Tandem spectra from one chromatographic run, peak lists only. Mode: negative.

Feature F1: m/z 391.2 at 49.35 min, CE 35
Major [> 10 %]: 167.0 275.2 293.3 305.2 323.0 332.5 333.3 334.1 345.1 347.1 355.4 356.0 369.9 373.1 382.1. Minor [≤ 10 %]: 129.0 188.9 229.1 248.0 261.1 323.8 327.4 335.8 337.5 339.3 357.1 362.3 371.3 374.2 382.8.

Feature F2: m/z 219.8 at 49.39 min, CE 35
Major [> 10 %]: 201.0 201.9. Minor [≤ 10 %]: 174.9 203.1.

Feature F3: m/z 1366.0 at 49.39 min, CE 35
Major [> 10 %]: 1106.3 1119.8.

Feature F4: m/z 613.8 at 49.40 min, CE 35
Major [> 10 %]: 207.0 437.0 479.3 486.3 517.1 539.3 546.1 567.8 571.0 574.7 578.0 580.5 584.4 591.3 595.4 596.6 600.4 603.9. Minor [≤ 10 %]: 442.2 547.3 585.7 587.1.

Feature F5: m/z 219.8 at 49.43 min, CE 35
Major [> 10 %]: 175.1 201.1 202.0.

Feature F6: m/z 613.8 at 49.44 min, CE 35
Major [> 10 %]: 293.4 512.6 542.3 550.2 566.9 568.0 569.6 575.9 583.0 587.0 590.2 595.3 596.2 597.0 613.9. Minor [≤ 10 %]: 572.1.

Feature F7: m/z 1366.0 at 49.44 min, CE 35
Major [> 10 %]: 1147.6 1205.8 1277.6 1357.2.

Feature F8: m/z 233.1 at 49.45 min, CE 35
Major [> 10 %]: 215.1. Minor [≤ 10 %]: 233.0.

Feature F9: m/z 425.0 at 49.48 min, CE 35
Major [> 10 %]: 183.0 201.0 270.9 279.4 295.1 303.6 305.2 309.3 353.0 357.0 364.1 366.8 378.9 381.6 388.3 389.1 406.4 407.1 408.2 409.2 414.6 415.6 424.7. Minor [≤ 10 %]: 219.9 256.9 318.1 327.1 339.3 343.9 351.0 386.1 405.4.

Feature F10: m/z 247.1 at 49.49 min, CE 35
Major [> 10 %]: 229.2.

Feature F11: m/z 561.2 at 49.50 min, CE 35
Major [> 10 %]: 429.0 473.5 481.2 485.2 493.5 501.0 515.1 517.1 526.1 542.9 543.8 551.3. Minor [≤ 10 %]: 265.1 394.0 413.1 414.4 447.0 465.2 470.2 479.3 482.8 487.8 498.2 498.9 500.0 503.5 516.1 532.5.

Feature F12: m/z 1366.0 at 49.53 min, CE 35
Major [> 10 %]: 1351.6.

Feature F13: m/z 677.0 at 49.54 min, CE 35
Major [> 10 %]: 344.2 532.3 615.8 630.9 658.6. Minor [≤ 10 %]: 328.7 471.2 571.8 613.3 618.3 633.1 640.8 648.3 659.3.

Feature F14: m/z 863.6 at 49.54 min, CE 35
Major [> 10 %]: 283.2 715.8 816.0 817.4 818.5 845.1 845.9 854.9. Minor [≤ 10 %]: 315.4 373.3 381.1 407.5 419.1 577.9 762.8 775.3 790.0 808.7 825.2 831.8.

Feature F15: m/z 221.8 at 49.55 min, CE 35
Major [> 10 %]: 123.0 175.0 177.7 186.8 201.1 203.1 203.8. Minor [≤ 10 %]: 118.9 135.0 150.0 179.0 182.1 202.1 208.1 218.9 222.0.

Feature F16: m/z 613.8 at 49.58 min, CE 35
Major [> 10 %]: 237.3 275.3 325.1 331.1 401.1 480.4 507.5 509.1 518.1 519.2 522.1 541.1 545.7 552.9 567.3 570.2 576.9 577.8 590.5 592.0 593.5 595.5 604.2. Minor [≤ 10 %]: 257.2 525.5 558.9 599.0 599.7.

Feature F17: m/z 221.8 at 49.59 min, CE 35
Major [> 10 %]: 203.3 204.0 221.8. Minor [≤ 10 %]: 97.2 108.9 110.9 119.1 137.1 174.8 183.9 185.0 205.2.

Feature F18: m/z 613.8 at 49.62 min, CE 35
Major [> 10 %]: 381.6 475.2 521.4 522.0 526.8 567.7 569.0 573.4 587.0 594.4 595.9 602.5 605.0. Minor [≤ 10 %]: 255.2 269.2 471.4 486.2 518.4 557.4 577.1 578.1 592.4.

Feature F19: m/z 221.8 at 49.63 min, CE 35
Major [> 10 %]: 149.2 177.1 186.9 203.3 203.9 205.1 219.1 222.1. Minor [≤ 10 %]: 146.0 159.1 175.7 183.9 184.9 205.9.

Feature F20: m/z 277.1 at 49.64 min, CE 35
Major [> 10 %]: 199.1 241.2 259.1. Minor [≤ 10 %]: 165.1 215.2 219.4 232.9.

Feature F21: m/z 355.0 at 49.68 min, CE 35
Major [> 10 %]: 281.1 309.2 311.0 319.1 337.3 339.3 355.2. Minor [≤ 10 %]: 127.0 223.2 259.3 261.5 277.3 287.3 293.3 296.1 297.2 312.3 325.0.

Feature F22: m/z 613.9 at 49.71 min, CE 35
Major [> 10 %]: 257.0 369.6 436.2 446.1 469.9 517.4 525.0 529.1 538.0 539.8 555.2 567.2 568.2 569.3 576.1 577.7 580.5 590.6 593.5 595.1 595.9 596.7 598.9. Minor [≤ 10 %]: 286.3 303.2 311.0 356.1 421.3 468.9 523.7 546.2 570.0.

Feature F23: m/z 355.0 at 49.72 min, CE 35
Major [> 10 %]: 281.2 293.2 309.0 311.1 331.8 333.6 336.2 337.2 355.1. Minor [≤ 10 %]: 127.6 206.7 217.2 225.0 228.7 241.2 242.3 255.3 263.4 273.3 275.1 282.2 283.0 284.0 294.3 297.0 298.1 310.1 312.0 318.3 319.3 323.1 325.2 335.0 339.4 340.2 346.0.

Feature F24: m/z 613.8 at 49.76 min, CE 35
Major [> 10 %]: 273.0 301.0 328.0 371.4 383.0 385.3 440.4 444.0 451.2 471.4 477.2 479.2 487.9 497.9 506.0 517.2 525.5 526.4 539.7 542.2 552.2 553.7 558.0 558.9 567.9 577.3 582.0 583.1 586.8 591.0 593.5 595.1 596.2. Minor [≤ 10 %]: 519.6 591.8.

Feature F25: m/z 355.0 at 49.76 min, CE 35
Major [> 10 %]: 309.2 310.7 311.3 325.1 336.4 337.2 338.3 355.2. Minor [≤ 10 %]: 207.0 261.2 281.2 293.1 319.0 321.4 339.2.

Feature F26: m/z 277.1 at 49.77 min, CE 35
Major [> 10 %]: 215.2 241.1 259.2. Minor [≤ 10 %]: 163.0 165.2 233.2 239.1.

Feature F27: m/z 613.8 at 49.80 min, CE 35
Major [> 10 %]: 323.0 357.4 369.9 403.8 411.9 440.9 442.6 444.1 455.0 471.0 500.7 525.2 526.3 541.9 548.3 550.1 551.2 561.9 567.0 567.9 569.1 570.3 577.2 578.2 585.6 594.5 595.3 596.1 597.0 605.1. Minor [≤ 10 %]: 275.9 499.2.

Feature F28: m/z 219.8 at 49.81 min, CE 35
Major [> 10 %]: 175.2 201.1 201.8. Minor [≤ 10 %]: 176.0.

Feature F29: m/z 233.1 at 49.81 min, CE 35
Major [> 10 %]: 215.1.

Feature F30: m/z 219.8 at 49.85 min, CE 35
Major [> 10 %]: 173.0 176.0 201.0 201.9. Minor [≤ 10 %]: 130.9 175.0 183.1 219.9.

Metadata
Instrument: LTQ-FT (Thermo Fisher Scientific)
Sample: blank injection
Project: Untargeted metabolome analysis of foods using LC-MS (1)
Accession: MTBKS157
